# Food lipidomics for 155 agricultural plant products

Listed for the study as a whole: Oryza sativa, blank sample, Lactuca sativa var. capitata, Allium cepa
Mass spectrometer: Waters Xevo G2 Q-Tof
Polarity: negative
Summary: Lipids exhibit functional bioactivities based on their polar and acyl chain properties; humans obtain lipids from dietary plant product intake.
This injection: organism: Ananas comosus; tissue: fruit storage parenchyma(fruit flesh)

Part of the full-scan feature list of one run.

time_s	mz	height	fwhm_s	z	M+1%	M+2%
287	1375.836	5.3e2	5	-	-	-
287	1391.820	3.9e2	4	-	-	-
287	865.606	2.8e2	3	-	-	-
287	1331.855	3.2e2	3	-	-	-
287	106.042	3.0e2	6	-	-	-
288	1364.790	7.0e2	3	-	-	-
288	322.711	5.1e2	3	-	-	-
288	943.557	5.0e2	4	-	-	-
288	857.595	2.4e2	3	-	-	-
288	122.039	1.9e2	3	-	-	-
288	111.008	4.1e2	2	-	-	-
288	822.560	3.4e2	4	-	-	-
288	1392.808	3.0e2	4	-	-	-
289	832.609	6.3e2	3	-	-	-
289	696.465	5.9e2	4	-	-	-
289	115.003	4.5e2	7	-	-	-
289	944.556	2.4e2	3	-	-	-
289	1457.061	2.2e2	3	-	-	-
289	908.658	2.0e2	2	-	-	-
289	840.589	4.2e2	2	-	-	-
289	716.523	2.4e2	1	-	-	-
289	121.039	2.3e2	2	-	-	-
289	191.022	5.7e2	2	-	-	-
289	694.456	5.2e2	1	-	-	-
289	195.809	3.3e2	2	-	-	-
289	1392.832	3.2e2	6	-	-	-
289	796.544	3.2e2	2	-	-	-
290	693.448	4.7e2	10	-	-	-
290	698.491	6.3e2	5	-	-	-
290	687.414	3.7e2	3	-	-	-
290	136.050	2.5e2	2	-	-	-
290	847.587	4.6e2	8	-	-	-
290	197.805	2.7e2	2	-	-	-
290	933.601	2.4e2	3	-	-	-
290	725.410	2.0e2	4	-	-	-
290	870.596	3.0e2	3	-	-	-
291	736.462	6.3e2	2	-	-	-
291	144.880	5.5e2	1	-	-	-
291	299.198	5.5e2	6	-	-	-
291	191.018	3.9e2	2	-	-	-
291	701.500	2.8e2	3	-	-	-
291	124.053	3.9e2	2	-	-	-
291	816.586	3.5e2	2	-	-	-
291	471.381	5.9e2	2	-	-	-
291	819.634	4.8e2	2	-	-	-
291	835.618	3.4e2	4	-	-	-
292	1017.679	6.2e2	4	-	-	-
292	320.714	5.0e2	5	-	-	-
292	101.930	4.3e2	2	-	-	-
292	322.715	3.4e2	3	-	-	-
292	159.978	2.9e2	3	-	-	-
292	1008.642	2.3e2	2	-	-	-
292	144.922	1.9e2	3	-	-	-
292	696.464	5.3e2	6	-	-	-
292	694.467	4.7e2	1	-	-	-
292	882.546	4.5e2	1	-	-	-
292	919.588	2.7e2	2	-	-	-
292	191.021	4.8e2	3	-	-	-
292	732.450	2.7e2	2	-	-	-
292	663.910	4.1e2	2	-	-	-
293	820.605	7.0e2	3	-	-	-
293	701.511	2.6e2	4	-	-	-
293	855.609	2.2e2	2	-	-	-
293	805.473	2.1e2	2	-	-	-
293	142.881	4.2e2	4	-	-	-
293	219.846	1.9e2	3	-	-	-
294	745.556	4.7e2	4	-	-	-
294	136.051	1.8e2	2	-	-	-
294	944.602	6.2e2	2	-	-	-
294	322.712	4.2e2	4	-	-	-
294	822.630	3.5e2	2	-	-	-
294	932.608	2.8e2	2	-	-	-
294	195.811	3.6e2	2	-	-	-
294	855.606	3.2e2	2	-	-	-
295	1166.774	6.8e2	5	-	-	-
295	820.565	5.4e2	2	-	-	-
295	736.478	3.1e2	2	-	-	-
295	136.045	4.4e2	1	-	-	-
295	758.450	1.9e2	2	-	-	-
295	1202.746	4.8e2	4	-	-	-
295	691.440	1.9e2	3	-	-	-
296	1167.768	7.0e2	3	-	-	-
296	830.641	6.9e2	3	-	-	-
296	844.600	6.2e2	3	-	-	-
296	1212.774	5.0e2	2	-	-	-
296	693.455	4.1e2	2	-	-	-
296	1204.757	2.2e2	3	-	-	-
296	157.929	1.9e2	3	-	-	-
296	805.571	6.7e2	3	-	-	-
296	148.054	5.8e2	2	-	-	-
296	725.414	3.9e2	5	-	-	-
296	773.393	2.2e2	1	-	-	-
296	109.043	5.8e2	3	-	-	-
296	769.432	2.5e2	3	-	-	-
297	197.809	3.9e2	2	-	-	-
297	144.883	3.5e2	3	-	-	-
297	1168.789	2.2e2	2	-	-	-
297	101.933	4.4e2	4	-	-	-
297	918.553	2.4e2	1	-	-	-
297	854.588	6.3e2	8	-	-	-
297	115.005	6.2e2	1	-	-	-
297	1346.793	5.7e2	3	-	-	-
297	106.040	4.7e2	3	-	-	-
297	794.535	3.5e2	3	-	-	-
297	725.922	2.5e2	3	-	-	-
297	854.597	4.6e2	5	-	-	-
297	1310.828	2.7e2	1	-	-	-
298	159.975	6.0e2	3	-	-	-
298	134.035	4.5e2	2	-	-	-
298	759.456	3.3e2	2	-	-	-
298	888.611	3.3e2	2	-	-	-
298	895.598	2.8e2	2	-	-	-
298	137.032	2.4e2	2	-	-	-
298	862.638	4.3e2	2	-	-	-
298	958.617	2.7e2	2	-	-	-
298	121.042	2.5e2	1	-	-	-
298	835.613	4.9e2	2	-	-	-
298	894.604	3.4e2	3	-	-	-
298	200.857	3.1e2	2	-	-	-
298	847.581	2.8e2	3	-	-	-
299	696.471	4.3e2	3	-	-	-
299	694.442	4.2e2	2	-	-	-
299	901.526	3.7e2	1	-	-	-
299	822.575	2.9e2	2	-	-	-
299	918.607	2.6e2	2	-	-	-
299	806.568	2.2e2	1	-	-	-
299	115.002	4.8e2	7	-	-	-
299	736.465	2.4e2	2	-	-	-
299	895.611	2.2e2	1	-	-	-
299	698.484	5.5e2	4	-	-	-
299	299.203	3.7e2	4	-	-	-
299	894.586	3.7e2	2	-	-	-
300	930.633	4.7e2	2	-	-	-
300	324.711	2.7e2	2	-	-	-
300	122.034	2.7e2	2	-	-	-
300	796.625	6.5e2	4	-	-	-
300	918.594	5.8e2	3	-	-	-
300	693.456	3.3e2	2	-	-	-
300	111.007	2.2e2	4	-	-	-
300	693.446	5.6e2	2	-	-	-
300	701.491	3.8e2	2	-	-	-
300	844.646	3.7e2	3	-	-	-
301	1388.862	3.6e2	5	1	84	-
301	115.005	3.4e2	2	-	-	-
301	670.456	6.8e2	3	-	-	-
301	672.474	6.3e2	5	-	-	-
301	318.713	3.7e2	2	-	-	-
301	159.974	2.1e2	2	-	-	-
301	1503.811	1.9e2	3	-	-	-
301	844.589	6.5e2	3	-	-	-
301	1390.878	2.2e2	2	-	-	-
301	320.717	5.8e2	4	-	-	-
301	875.669	2.6e2	2	-	-	-
302	989.631	2.8e2	1	-	-	-
302	1344.857	3.4e2	4	-	-	-
302	142.883	2.7e2	2	-	-	-
302	828.655	2.6e2	3	-	-	-
302	148.049	5.9e2	2	-	-	-
302	864.626	5.6e2	3	-	-	-
302	1380.821	5.5e2	3	-	-	-
302	671.416	3.8e2	3	-	-	-
302	1040.699	3.0e2	1	-	-	-
302	1344.844	2.4e2	2	-	-	-
303	675.500	2.9e2	2	-	-	-
303	866.647	3.1e2	2	-	-	-
303	136.050	2.9e2	4	-	-	-
303	944.577	2.0e2	3	-	-	-
303	847.566	5.1e2	2	-	-	-
303	187.942	2.1e2	4	-	-	-
304	799.410	5.5e2	2	-	-	-
304	1043.697	5.3e2	2	-	-	-
304	760.611	5.1e2	3	-	-	-
304	849.590	3.6e2	2	-	-	-
304	1005.714	3.2e2	3	-	-	-
304	821.562	2.7e2	3	-	-	-
304	197.809	4.1e2	1	-	-	-
304	805.588	3.5e2	2	-	-	-
304	833.617	3.2e2	3	-	-	-
304	844.595	2.3e2	2	-	-	-
304	288.755	2.1e2	4	-	-	-
304	773.388	2.0e2	2	-	-	-
304	1050.728	5.3e2	4	-	-	-
304	858.624	4.7e2	3	-	-	-
304	758.463	2.6e2	2	-	-	-
304	799.428	2.4e2	2	-	-	-
304	771.565	5.4e2	2	-	-	-
304	1004.728	3.0e2	4	-	-	-
304	1041.717	2.7e2	2	-	-	-
305	675.496	5.0e2	2	-	-	-
305	771.581	4.3e2	4	-	-	-
305	820.554	3.5e2	2	-	-	-
305	102.932	3.0e2	2	-	-	-
305	828.557	4.9e2	1	-	-	-
305	701.511	3.2e2	2	-	-	-
305	675.484	2.3e2	3	-	-	-
305	1068.711	1.9e2	2	-	-	-
305	834.592	2.8e2	2	-	-	-
305	299.204	2.4e2	1	-	-	-
305	846.592	6.4e2	3	-	-	-
305	322.712	4.8e2	1	-	-	-
